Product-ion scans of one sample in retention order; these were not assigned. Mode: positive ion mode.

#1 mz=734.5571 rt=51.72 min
183.985 999
184.973 277
185.938 110

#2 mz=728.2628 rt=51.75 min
371.150 126
445.150 119
487.277 348
488.273 113
545.587 141
607.651 97
629.576 999
630.571 553
668.659 184
669.513 978

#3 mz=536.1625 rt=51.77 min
149.044 553
167.055 127
221.083 133
223.063 108
281.050 752
299.061 999
341.017 101
344.975 234
359.027 157
415.035 482

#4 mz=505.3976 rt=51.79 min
221.055 103
281.049 583
282.023 321
283.035 999
343.155 175
416.149 111
417.031 450
460.407 304
487.525 339
489.121 204

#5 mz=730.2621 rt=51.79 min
146.981 31
184.072 607
266.283 999

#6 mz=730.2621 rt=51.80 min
184.048 315
266.251 999
267.023 42
268.242 67
373.068 45
447.160 48
631.610 82
670.490 238
671.577 91
712.535 53

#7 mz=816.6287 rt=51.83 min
184.015 999
550.435 196
579.138 223
631.618 579
651.167 132
675.593 193
711.055 87
756.590 54
758.600 338
798.543 107

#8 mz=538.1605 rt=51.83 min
149.044 914
151.041 266
281.050 640
282.051 302
283.048 699
299.061 834
300.062 400
301.058 999
346.973 363
417.034 742

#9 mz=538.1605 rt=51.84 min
281.151 123
282.122 66
283.101 145
504.235 36
505.218 469
505.890 21
521.124 999
521.902 39

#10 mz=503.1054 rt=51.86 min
149.044 999
167.054 236
221.083 227
281.050 533
299.060 802
326.964 139
341.016 124
344.975 498
359.027 199
415.034 331

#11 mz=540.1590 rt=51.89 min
149.044 694
151.041 479
281.050 288
283.047 766
285.044 301
300.061 302
301.057 999
302.058 292
303.055 427
419.030 492

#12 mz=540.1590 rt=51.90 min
281.054 37
282.058 43
283.053 144
284.030 58
285.078 70
506.339 78
507.158 468
522.404 191
523.148 999
523.789 45

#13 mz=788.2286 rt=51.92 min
120.965 61
124.999 40
164.007 97
184.072 999
185.076 315
186.077 246
187.080 35
355.068 112
625.513 59
647.497 204

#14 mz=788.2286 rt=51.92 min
184.029 391
186.049 131
266.977 148
355.073 999
371.091 928
429.074 257
603.567 248
647.508 848
729.646 156
745.558 812

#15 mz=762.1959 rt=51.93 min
184.072 999
185.076 276
186.077 196
223.063 255
281.050 184
285.008 204
299.060 261
355.068 454
356.069 220
357.066 358

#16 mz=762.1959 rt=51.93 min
183.981 300
266.965 173
355.026 846
356.039 432
357.055 850
371.056 962
372.058 493
373.075 999
431.069 245
447.062 199

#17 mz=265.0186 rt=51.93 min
97.114 162
139.017 153
167.094 117
207.170 127
221.162 161
246.188 213
247.176 999
247.984 279
249.852 127
265.021 147

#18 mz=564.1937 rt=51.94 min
346.226 86
445.179 999
476.085 143
487.147 158
489.345 56
519.121 174
534.694 54
545.632 115
546.529 315
547.373 266

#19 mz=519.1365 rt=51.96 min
149.044 678
167.055 143
221.083 136
281.050 773
299.060 999
326.964 77
341.016 96
344.975 375
359.027 147
415.035 207

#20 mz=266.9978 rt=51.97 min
234.942 856
241.849 826
250.976 999

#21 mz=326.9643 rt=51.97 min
98.984 12
296.915 8
311.940 20
326.964 999

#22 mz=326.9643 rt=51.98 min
174.925 140
250.953 999
267.264 111
281.132 51
285.127 56
298.263 50
307.226 49
308.271 119
309.232 158
310.191 76

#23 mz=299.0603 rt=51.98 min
198.987 411
211.116 218
215.147 162
221.111 250
226.178 155
239.146 240
257.168 236
263.280 396
281.251 985
282.978 999

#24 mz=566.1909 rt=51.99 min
311.051 999
385.060 92
459.188 73
489.420 96
520.900 68
521.517 83
547.398 64
548.404 67
549.499 54
556.988 82

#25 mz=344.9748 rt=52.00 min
123.095 292
219.206 210
285.354 276
298.281 199
299.244 770
300.190 999
301.181 233
303.065 388
327.322 735
328.181 869

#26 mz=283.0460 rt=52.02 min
109.098 78
137.161 99
211.165 217
226.088 169
239.213 85
251.184 88
265.269 999
266.254 117
267.022 543
267.973 65

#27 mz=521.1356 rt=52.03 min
281.001 222
281.994 118
283.024 337
417.064 22
502.675 27
505.051 999
505.655 37

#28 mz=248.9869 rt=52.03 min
115.105 124
119.025 205
133.129 154
159.146 126
173.086 295
192.163 95
208.115 165
226.237 95
231.259 999
232.242 363

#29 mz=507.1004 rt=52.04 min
223.144 192
281.109 184
282.006 234
283.025 999
284.017 453
284.992 467
343.023 166
419.025 529
461.352 395
462.359 684

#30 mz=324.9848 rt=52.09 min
309.962 9
324.986 999

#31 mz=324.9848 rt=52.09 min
211.133 61
241.143 60
264.168 52
265.219 129
267.165 123
278.992 159
289.219 79
306.249 243
307.206 999
308.218 168

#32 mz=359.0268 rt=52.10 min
269.157 337
270.146 262
285.229 319
299.165 263
313.324 698
314.234 853
323.144 227
340.305 359
341.288 999
342.227 763

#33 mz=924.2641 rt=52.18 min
267.047 147
281.065 130
355.230 176
371.256 411
429.257 659
445.086 223
670.752 123
888.775 409
889.403 999
906.794 180

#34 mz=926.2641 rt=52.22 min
355.261 144
371.303 209
417.034 131
431.193 170
653.267 250
866.684 227
889.392 208
890.778 146
891.434 999
908.708 138

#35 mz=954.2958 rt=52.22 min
355.157 951
368.995 333
371.100 543
429.167 613
431.152 999
445.280 694
521.207 438
612.595 512
890.525 496
891.350 754

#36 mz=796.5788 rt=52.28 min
183.995 999
184.992 21
412.214 44
505.233 27
655.536 193
673.554 85
737.527 69
753.513 800
754.327 43
764.483 20

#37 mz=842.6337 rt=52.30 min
184.053 48
603.560 23
655.580 47
656.690 111
657.621 563
701.644 177
782.563 79
783.512 193
784.616 999
824.699 83

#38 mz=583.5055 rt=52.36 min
203.132 97
267.217 64
269.197 203
271.182 73
279.199 999
285.252 159
287.233 62
491.428 181
509.538 76
565.487 313

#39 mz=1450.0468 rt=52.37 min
691.322 308
692.519 702
716.717 652
732.652 328
733.666 678
754.658 333
758.659 999
986.855 377
1269.064 270
1432.259 243

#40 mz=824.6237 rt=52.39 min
184.052 593
185.000 93
639.553 96
742.739 101
743.754 82
761.608 77
764.448 94
765.488 309
766.590 999
806.664 317

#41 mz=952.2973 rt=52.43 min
267.061 112
281.164 113
341.088 169
355.162 452
371.223 99
429.115 999
445.238 192
503.239 159
889.036 338
934.131 103

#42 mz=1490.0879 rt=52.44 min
706.614 281
732.583 846
746.698 177
758.602 999
759.725 61
772.650 151
784.705 460
785.701 81
942.784 100
1431.234 186

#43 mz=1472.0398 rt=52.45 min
705.820 52
706.613 676
720.640 144
766.608 999
767.657 88
780.782 77
889.691 44
949.668 48
1188.682 46
1413.353 63

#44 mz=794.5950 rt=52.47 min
183.997 999
184.978 182
185.974 62
527.339 21
611.543 37
653.615 118
735.528 152

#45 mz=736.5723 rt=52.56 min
124.999 26
184.072 999
185.076 250
186.077 108

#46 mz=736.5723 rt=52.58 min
184.026 999
184.999 281
185.993 118

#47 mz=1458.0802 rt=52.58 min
690.727 76
692.588 999
706.721 161
716.635 168
724.606 95
766.714 843
767.687 97
899.951 80
1397.771 98
1399.183 140

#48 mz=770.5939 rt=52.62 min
184.022 999
184.969 257
186.003 72
505.295 26
586.662 26
629.559 64
647.655 39
710.550 77
711.533 146
727.532 392

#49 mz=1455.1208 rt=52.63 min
718.808 103
719.616 142
720.586 905
721.613 722
734.624 999
735.605 965
736.636 126
748.620 187
749.777 120
1396.100 128

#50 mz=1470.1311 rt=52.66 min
734.645 597
735.634 999
736.598 524
748.655 93
749.629 149
750.631 77
917.782 29
918.730 55
919.775 42
1411.209 48

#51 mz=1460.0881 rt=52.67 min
574.512 154
667.657 81
692.714 794
693.576 153
718.820 370
742.628 464
756.632 175
768.758 999
782.266 250
1401.468 115

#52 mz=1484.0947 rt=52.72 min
716.831 331
718.610 571
734.767 268
735.739 430
736.708 489
748.770 486
750.727 727
764.818 290
768.633 999
918.671 324

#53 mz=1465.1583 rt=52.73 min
713.666 20
731.671 559
734.613 806
745.726 37
748.662 91
917.657 999
918.390 34

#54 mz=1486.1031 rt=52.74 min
718.720 999
720.694 458
735.735 223
750.715 219
751.717 365
752.658 208
768.726 764
1119.000 323
1120.274 208
1121.204 272

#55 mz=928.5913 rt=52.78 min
604.591 154
612.548 353
650.776 166
672.299 160
734.705 299
867.698 134
868.759 280
869.915 160
884.955 177
910.892 999

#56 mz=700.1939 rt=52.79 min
207.021 68
237.073 999
311.118 144
337.259 45
355.083 196
364.277 131
371.110 222
385.084 40
429.071 40
575.566 61

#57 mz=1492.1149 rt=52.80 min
573.566 65
697.531 58
698.519 94
734.607 626
748.656 111
756.633 265
757.660 512
758.617 999
772.647 119
1433.231 62

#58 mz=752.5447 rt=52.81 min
364.247 500
365.239 678
366.272 380
388.283 428
389.260 271
390.278 652
391.268 999
392.229 576
611.653 221
734.664 915

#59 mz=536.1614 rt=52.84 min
149.044 551
167.055 119
221.083 121
223.062 108
281.050 755
299.061 999
341.017 109
344.975 214
359.027 154
415.035 473

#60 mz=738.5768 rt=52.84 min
124.999 32
184.072 999
185.076 437
186.077 476
187.080 106
188.081 21

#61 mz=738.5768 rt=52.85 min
184.018 999
185.004 521
186.002 546
187.007 161
188.075 21
499.530 20
679.532 151
695.628 20

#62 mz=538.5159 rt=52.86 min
149.044 734
184.072 330
281.050 619
282.050 283
283.047 735
299.060 824
300.061 385
301.058 964
361.024 214
417.033 999

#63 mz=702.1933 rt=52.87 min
237.029 999
238.014 371
239.025 431
311.068 118
313.066 104
355.049 120
357.129 155
365.250 106
371.085 130
373.146 198

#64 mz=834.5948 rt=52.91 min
183.983 999
268.037 44
506.268 48
560.327 56
649.573 48
650.603 38
773.555 98
774.589 332
775.579 117
816.507 80

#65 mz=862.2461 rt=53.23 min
184.019 999
341.052 290
355.183 457
371.165 585
429.134 440
445.081 461
801.604 449
802.571 224
803.501 214
844.690 228

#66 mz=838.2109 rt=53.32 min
184.018 999
185.018 267
186.090 133
357.048 169
373.075 188
431.177 145
447.101 199
652.697 178
653.701 371
756.629 712

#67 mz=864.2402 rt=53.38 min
355.174 204
429.034 120
430.228 124
431.052 136
445.191 140
657.167 115
782.690 999
804.509 165
805.537 259
846.610 135

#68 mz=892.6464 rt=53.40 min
622.964 189
707.640 937
713.194 263
750.745 182
756.683 442
811.784 189
829.911 298
833.699 248
834.715 999
874.836 246

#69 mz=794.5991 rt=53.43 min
184.029 275
651.610 66
652.731 233
653.586 999
654.402 41

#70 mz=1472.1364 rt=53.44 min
124.999 49
184.072 999
185.076 221
186.077 117

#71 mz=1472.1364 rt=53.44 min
734.694 259
735.663 736
736.651 999
737.645 734
738.637 251
749.704 122
750.654 144
751.677 132
920.711 70
1413.269 74

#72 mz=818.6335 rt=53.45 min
184.025 184
562.373 39
633.659 97
653.301 47
677.609 999
758.650 127
759.607 139
760.640 490
775.566 29
800.579 62

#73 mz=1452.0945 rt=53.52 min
692.791 87
717.857 72
718.650 999
732.717 70
734.676 501
735.715 76
748.714 135
760.731 42
917.789 66
1393.237 52

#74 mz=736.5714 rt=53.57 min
124.999 29
184.072 999
185.076 251
186.077 103

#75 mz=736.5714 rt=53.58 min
184.035 999
185.026 263
186.004 113

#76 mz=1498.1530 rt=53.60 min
98.984 33
124.999 100
184.072 999
185.076 219
186.077 105

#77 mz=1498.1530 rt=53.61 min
734.693 256
735.650 649
736.635 959
737.644 584
738.632 172
760.680 214
761.669 661
762.661 999
763.646 740
764.630 301

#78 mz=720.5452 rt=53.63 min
170.024 23
184.035 329
184.880 21
551.578 569
577.606 99
578.652 142
579.597 999
580.721 20
596.616 22

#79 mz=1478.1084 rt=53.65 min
718.708 130
734.619 501
735.576 49
743.787 46
744.667 999
748.663 109
758.664 116
760.740 144
917.729 66
1419.209 69

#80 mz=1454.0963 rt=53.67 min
718.650 93
719.941 276
720.677 829
734.632 999
735.761 145
736.768 134
748.800 100
749.720 50
903.651 69
917.575 83

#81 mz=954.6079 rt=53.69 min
371.278 347
430.307 371
612.675 371
698.354 294
729.337 235
760.613 268
882.868 362
895.719 442
936.579 999
937.639 245

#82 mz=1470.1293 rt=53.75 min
734.625 561
735.644 999
736.617 489
748.642 79
749.631 144
750.654 81
917.657 29
918.734 60
919.712 44
1411.150 70

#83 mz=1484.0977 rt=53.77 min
681.534 110
734.731 449
735.684 453
748.659 304
749.654 369
750.651 999
763.712 157
764.615 88
861.469 94
1425.110 90

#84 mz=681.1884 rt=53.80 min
163.008 108
207.036 84
237.054 999
237.732 34
281.079 29
311.086 115
355.084 24
385.139 95
429.198 31
459.161 88

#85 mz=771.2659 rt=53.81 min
184.022 999
185.053 104
628.679 43
629.607 257
630.667 63
673.660 123
711.555 64
712.594 34
727.546 167
728.539 70

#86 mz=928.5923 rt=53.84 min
586.953 116
624.625 145
723.626 220
743.493 190
782.565 999
865.670 110
868.562 111
893.081 123
911.097 607
911.703 188

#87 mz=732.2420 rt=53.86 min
163.059 42
184.072 922
237.078 999
238.079 292
239.075 309
311.096 58
312.097 30
313.095 31

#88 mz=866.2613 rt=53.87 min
355.048 665
356.025 407
357.033 497
429.112 189
447.125 156
505.131 247
579.130 157
816.092 159
817.197 999
831.339 423

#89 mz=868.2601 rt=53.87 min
355.075 285
356.039 310
357.045 711
358.043 303
359.015 180
431.109 140
505.268 151
818.258 247
819.218 999
833.377 315

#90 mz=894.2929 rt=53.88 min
281.030 195
355.100 999
356.093 519
357.136 688
371.156 199
373.087 220
445.147 222
505.171 377
817.219 628
831.305 276

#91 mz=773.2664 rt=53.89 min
184.000 689
185.084 71
631.569 175
632.652 112
649.598 110
674.551 66
713.509 968
714.461 618
729.548 999
730.541 544

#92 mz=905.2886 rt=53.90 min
353.091 442
353.968 446
566.107 610
635.450 403
638.152 881
698.280 713
734.699 470
860.533 999
886.686 846
887.746 706

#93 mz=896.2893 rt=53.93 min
355.092 654
356.120 653
357.105 999
358.123 318
359.180 213
431.118 338
447.243 412
507.122 290
819.259 895
833.385 507

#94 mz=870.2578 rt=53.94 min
355.033 136
356.067 187
357.059 472
358.029 367
359.057 337
433.160 140
507.208 102
820.374 273
821.259 999
835.259 412

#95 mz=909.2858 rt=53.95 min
281.009 164
355.178 157
429.158 202
430.203 332
432.156 156
649.689 999
700.057 146
849.654 314
890.925 299
891.928 232

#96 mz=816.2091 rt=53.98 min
505.194 95
579.136 188
630.704 98
631.682 427
674.589 860
675.599 361
756.656 220
757.643 562
772.575 999
773.588 457

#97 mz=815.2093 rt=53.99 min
120.966 284
164.007 497
184.072 236
487.217 45
651.531 277
652.535 140
673.513 999
674.516 495
771.493 75
772.492 44

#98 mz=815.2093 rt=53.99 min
355.113 60
629.585 106
630.606 261
673.564 808
674.555 401
691.709 74
755.558 121
756.620 91
771.544 999
772.533 487

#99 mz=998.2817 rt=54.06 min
281.144 193
342.140 122
355.135 175
429.206 435
430.239 195
446.336 137
503.128 159
504.106 177
963.150 186
964.225 999

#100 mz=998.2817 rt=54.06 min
266.977 65
281.003 273
341.081 123
355.021 387
371.105 210
429.065 599
445.130 165
503.092 486
961.078 84
963.121 999

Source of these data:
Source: Mus musculus
Instrument: LTQ Orbitrap Velos Pro
Method: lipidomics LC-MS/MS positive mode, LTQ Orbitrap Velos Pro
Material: lung
Time: 2 days
Dataset: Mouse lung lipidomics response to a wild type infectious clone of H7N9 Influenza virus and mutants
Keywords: omics, lipidomics, H7N9
Repository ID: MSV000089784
